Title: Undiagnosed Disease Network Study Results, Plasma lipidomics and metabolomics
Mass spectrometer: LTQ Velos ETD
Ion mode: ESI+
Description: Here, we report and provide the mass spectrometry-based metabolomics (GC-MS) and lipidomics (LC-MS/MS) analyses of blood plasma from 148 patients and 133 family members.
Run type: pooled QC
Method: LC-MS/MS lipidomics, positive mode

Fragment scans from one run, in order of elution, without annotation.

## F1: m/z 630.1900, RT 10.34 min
222.9921	17
225.1041	16
371.1079	17
372.1510	14
373.1404	43
569.4098	14
595.2751	57
611.5110	26
612.5856	100
613.4926	80

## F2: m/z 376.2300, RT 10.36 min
97.1316	11
99.0361	33
113.0350	10
157.0064	57
299.1398	9
316.1781	11
341.1028	40
358.3259	27
359.1746	100
376.2351	56

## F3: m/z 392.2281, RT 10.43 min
97.0864	18
99.0275	25
113.0495	33
149.0697	35
157.0717	26
280.2001	24
356.2252	17
357.1436	37
374.3297	94
375.2371	100

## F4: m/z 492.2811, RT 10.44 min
113.0255	8
123.1306	9
157.0782	9
338.4037	13
362.1503	22
432.3842	12
457.2051	15
473.3891	16
474.3611	100
475.3073	42

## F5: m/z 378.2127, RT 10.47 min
99.1048	72
110.9662	39
113.1467	58
115.0456	50
123.1345	43
141.1811	38
157.1536	56
248.1728	50
360.2852	100
361.2247	100

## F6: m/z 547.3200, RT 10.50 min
417.2357	26
459.3263	10
487.2861	29
489.1877	17
503.1517	8
511.4153	11
512.3759	12
528.5223	24
529.3991	100
530.2846	58

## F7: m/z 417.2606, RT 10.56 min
99.0948	12
123.1274	8
157.0515	10
341.1818	13
355.1927	6
358.2651	8
362.3034	9
383.2604	22
400.4092	24
401.2438	100

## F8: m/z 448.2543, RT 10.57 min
96.9999	14
99.0780	20
141.1350	17
157.0557	15
169.1287	29
290.2177	20
318.0418	36
413.2992	27
430.3026	49
431.2337	100

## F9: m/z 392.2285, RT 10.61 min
99.1154	16
113.1448	37
149.0162	35
150.0243	16
157.1087	20
279.2477	19
280.2356	29
357.2255	33
374.3006	79
375.2153	100

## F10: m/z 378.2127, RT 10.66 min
97.1317	33
99.1061	65
101.0701	34
113.1270	30
115.0527	41
123.1434	32
157.1951	57
248.1930	32
360.3076	100
361.1833	76

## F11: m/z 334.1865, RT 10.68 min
99.1269	21
101.1269	20
109.0560	15
113.1407	23
115.1568	22
167.1850	19
169.0517	27
171.1484	25
316.2555	42
317.2326	100

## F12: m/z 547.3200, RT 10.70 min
417.3264	29
459.3436	12
487.2562	20
489.0199	19
511.4298	13
512.2772	15
528.6442	44
529.4386	100
530.3802	55
538.5681	11

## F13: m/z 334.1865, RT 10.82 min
99.0789	20
113.1001	20
115.1414	17
123.1669	14
157.0329	16
169.1368	20
171.1208	26
271.2390	13
316.2384	62
317.1521	100

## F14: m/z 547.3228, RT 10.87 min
417.1485	24
459.3679	12
487.2674	20
489.3516	11
503.1845	8
511.2172	11
512.2136	13
528.5731	35
529.4259	100
530.3204	44

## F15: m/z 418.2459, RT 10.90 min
95.0861	2
109.1011	3
123.0806	3
263.9026	2
335.8302	3
360.8397	100

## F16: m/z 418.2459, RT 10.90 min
275.0788	11
293.2371	7
331.2165	12
359.2039	20
361.1765	15
363.2298	18
373.2189	8
383.4030	15
401.2439	100
402.2444	33

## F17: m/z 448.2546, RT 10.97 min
99.0817	17
123.1470	19
141.1757	22
169.1270	20
290.2324	16
318.2054	32
413.1010	36
429.3341	15
430.3274	48
431.1925	100

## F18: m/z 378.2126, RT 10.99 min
97.1207	45
99.0755	52
101.1307	30
113.1196	58
115.1368	55
123.1385	30
157.1389	38
248.2067	36
360.2809	83
361.2272	100

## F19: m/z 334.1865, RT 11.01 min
97.1364	38
99.1040	16
113.0482	17
115.1113	19
167.1642	22
169.1315	16
171.1226	20
257.0709	16
316.1867	73
317.1764	100

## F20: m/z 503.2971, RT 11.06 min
371.2723	9
373.2308	15
415.2673	16
443.1209	31
445.3156	20
467.3949	14
468.3955	10
485.4175	100
486.3472	52
494.4833	10

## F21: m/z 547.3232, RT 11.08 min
417.2084	27
459.1915	14
487.2812	40
489.2910	17
503.3165	11
511.4000	15
512.3571	14
528.5568	26
529.4653	100
530.3493	57

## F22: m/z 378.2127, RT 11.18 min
97.1261	54
99.0781	51
101.1308	30
113.1446	31
115.0897	35
141.0673	33
157.0189	38
248.1567	38
360.2255	100
361.2136	75

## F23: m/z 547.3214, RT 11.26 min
417.2270	25
459.2079	16
487.2923	30
489.2642	16
503.2240	10
511.4688	9
512.3162	9
528.3184	18
529.3887	100
530.3953	40

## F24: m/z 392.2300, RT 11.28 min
97.0644	16
99.0441	20
101.0594	9
113.0591	10
115.0750	8
149.0236	100
150.0270	43
164.0672	6
167.0341	12
375.4030	6

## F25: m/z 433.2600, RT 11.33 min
321.0382	9
345.1663	10
373.2183	19
375.3888	10
387.2812	11
389.2952	11
392.4240	11
397.2914	17
415.2827	100
416.2932	63

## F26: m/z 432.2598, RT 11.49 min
98.9841	100
99.0438	41
113.0595	63
149.0240	39
171.1494	30
237.2088	31
245.9452	33
313.3025	55
368.9678	33
415.3624	49

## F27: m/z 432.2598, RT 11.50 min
321.1335	11
323.1078	10
345.3943	10
373.2503	19
375.2894	16
389.2732	12
397.4019	13
398.3118	9
415.3674	100
416.2960	100

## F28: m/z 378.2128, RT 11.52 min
97.1331	53
99.0750	51
111.1151	24
113.0699	28
115.0877	43
122.9770	30
141.1103	27
248.2597	26
360.2256	100
361.2825	92

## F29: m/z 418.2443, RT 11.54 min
123.1161	2
133.0862	2
149.0238	2
335.8334	4
360.8395	100
401.3378	2

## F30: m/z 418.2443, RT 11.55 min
195.0999	8
275.1124	12
313.3644	13
331.3445	10
359.2440	27
361.0796	14
363.2533	16
383.2915	11
401.2428	100
402.2974	39

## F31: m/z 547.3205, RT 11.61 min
415.3054	8
417.0940	19
473.2012	10
487.1731	25
489.3220	19
503.1140	11
512.2889	12
528.6437	17
529.4512	100
530.3660	35

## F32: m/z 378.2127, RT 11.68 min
97.1244	32
99.0541	39
112.9938	35
115.1569	45
123.0537	30
141.0814	33
157.1846	42
343.2443	23
360.2454	100
361.2555	98

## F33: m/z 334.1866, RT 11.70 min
97.0748	26
99.0799	20
123.0111	15
149.0562	17
169.0863	26
171.0543	21
274.0880	22
299.0987	19
316.1750	57
317.0822	100

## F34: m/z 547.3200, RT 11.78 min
417.3385	23
459.1936	13
487.3085	17
489.3083	14
503.3026	8
511.4442	9
528.5870	17
529.4987	100
530.3497	37
538.7975	9

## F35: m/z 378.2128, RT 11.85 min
99.0427	58
101.1407	26
111.0776	29
113.1471	49
115.1135	57
123.0777	40
157.1530	37
248.1670	38
360.2394	100
361.1758	86

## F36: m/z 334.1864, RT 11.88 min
97.1247	42
99.0451	25
101.0813	31
113.0184	30
157.1431	23
167.1224	26
169.1334	25
171.0610	31
316.1910	75
317.1890	100

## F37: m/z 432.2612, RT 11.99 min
289.2086	8
321.0654	7
322.9312	7
373.1734	11
375.1857	11
387.2810	10
397.2178	13
398.2520	9
415.2878	100
416.2231	88

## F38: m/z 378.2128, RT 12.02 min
99.1378	36
113.0770	23
115.0747	30
141.1314	17
156.9786	21
248.1916	25
318.1556	19
360.2520	57
361.1684	46
378.2104	100

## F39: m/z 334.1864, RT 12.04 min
101.1385	35
115.0814	28
149.1198	24
156.9883	18
169.0977	39
171.1461	30
215.1246	18
299.1679	18
316.2262	77
317.1505	100

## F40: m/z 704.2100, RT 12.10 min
373.0447	26
431.1466	20
445.0718	37
446.0535	19
447.1235	59
668.3138	25
669.1927	100
685.4691	15
686.4998	37
687.4436	21

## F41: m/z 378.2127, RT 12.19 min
97.1245	32
99.0381	51
113.0766	28
115.0467	39
156.9972	46
248.1782	39
318.2419	33
343.1062	26
360.2079	100
361.1861	70

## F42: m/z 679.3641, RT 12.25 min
237.1112	19
335.2181	42
347.3513	19
362.9731	24
549.4822	52
619.3796	37
621.3909	22
647.8967	17
660.4019	16
661.3870	100

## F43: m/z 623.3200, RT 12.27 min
147.1173	6
148.1205	3
244.9980	6
296.1136	2
377.0918	5
378.0956	5
433.1549	31
434.1583	47
435.1609	11
623.3178	100

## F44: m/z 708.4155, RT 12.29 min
347.2473	24
465.9964	23
578.2061	32
594.2724	33
621.3834	100
645.1647	28
648.3544	38
650.5348	20
691.4688	69
708.4049	84

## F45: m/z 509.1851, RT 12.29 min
223.0317	11
279.1227	8
397.0659	5
453.1200	100
453.8054	2

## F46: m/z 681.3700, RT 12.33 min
437.3388	8
500.5925	8
519.3546	6
551.4014	9
621.3481	31
622.4443	100
625.2067	5
639.3262	22
662.7683	6
663.5626	9

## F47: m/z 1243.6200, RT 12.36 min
566.3636	3
621.3083	65
622.3255	100
623.3289	61

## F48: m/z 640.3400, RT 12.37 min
387.2681	7
388.3288	5
433.1925	11
434.2007	11
580.3844	5
583.4331	6
584.3243	17
605.1972	5
622.3942	13
623.3668	100

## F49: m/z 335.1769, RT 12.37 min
205.1498	4
215.1947	7
223.0607	26
243.1816	44
271.2157	28
277.1242	9
279.1641	100
281.2220	8
305.1722	3
317.2870	11

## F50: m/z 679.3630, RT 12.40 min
345.4095	28
419.3655	72
463.4960	32
465.3981	50
525.3282	34
577.4862	44
591.4423	29
657.4562	100
662.4547	79
664.2554	49

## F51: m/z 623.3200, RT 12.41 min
147.1171	6
148.1203	3
244.9978	5
296.1129	2
377.0923	4
378.0949	3
433.1545	26
434.1577	42
435.1603	11
623.3173	100

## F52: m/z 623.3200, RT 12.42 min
272.2150	8
335.1669	7
336.1662	9
337.1652	6
433.1738	6
434.1811	10
510.2292	18
511.2160	26
566.3590	36
567.2734	100

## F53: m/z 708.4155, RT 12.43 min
451.2171	23
505.3614	20
577.3704	21
621.3538	100
633.3876	18
648.3820	25
649.6140	22
650.7812	41
673.3184	18
691.3770	43

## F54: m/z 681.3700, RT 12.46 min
363.2740	19
500.4958	23
501.5848	25
551.4216	48
593.4699	25
621.4263	100
622.4241	100
623.3314	19
663.4617	83
672.9097	42

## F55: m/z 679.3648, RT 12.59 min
435.1802	18
549.3869	50
565.3607	17
619.3755	27
621.3632	32
623.2146	18
635.2946	15
660.8163	21
661.4604	100
662.4547	69

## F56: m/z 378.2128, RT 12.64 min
97.0933	37
99.1234	63
111.1118	25
113.1377	48
115.0801	46
123.0175	48
157.0154	40
248.1712	30
360.1761	100
361.1799	67

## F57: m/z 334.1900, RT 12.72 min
96.9907	30
101.0948	25
109.0743	22
113.0795	32
115.0832	25
157.1004	21
169.1071	46
171.1542	35
316.2075	100
317.2204	92

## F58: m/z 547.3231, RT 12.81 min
417.3096	11
459.4032	8
487.3118	14
489.2880	12
511.4503	7
512.3107	9
528.5872	15
529.4272	57
530.3344	28
547.3277	100

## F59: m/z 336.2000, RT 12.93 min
115.0477	18
123.1512	16
181.1895	12
222.1542	13
276.1564	17
290.2552	14
300.2219	21
301.1857	25
318.1938	100
319.2248	73

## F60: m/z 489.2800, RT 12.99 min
317.1076	21
377.1151	37
401.2486	13
429.0794	23
431.2036	15
433.2249	45
453.3062	16
471.3923	100
472.3089	39
480.7990	51
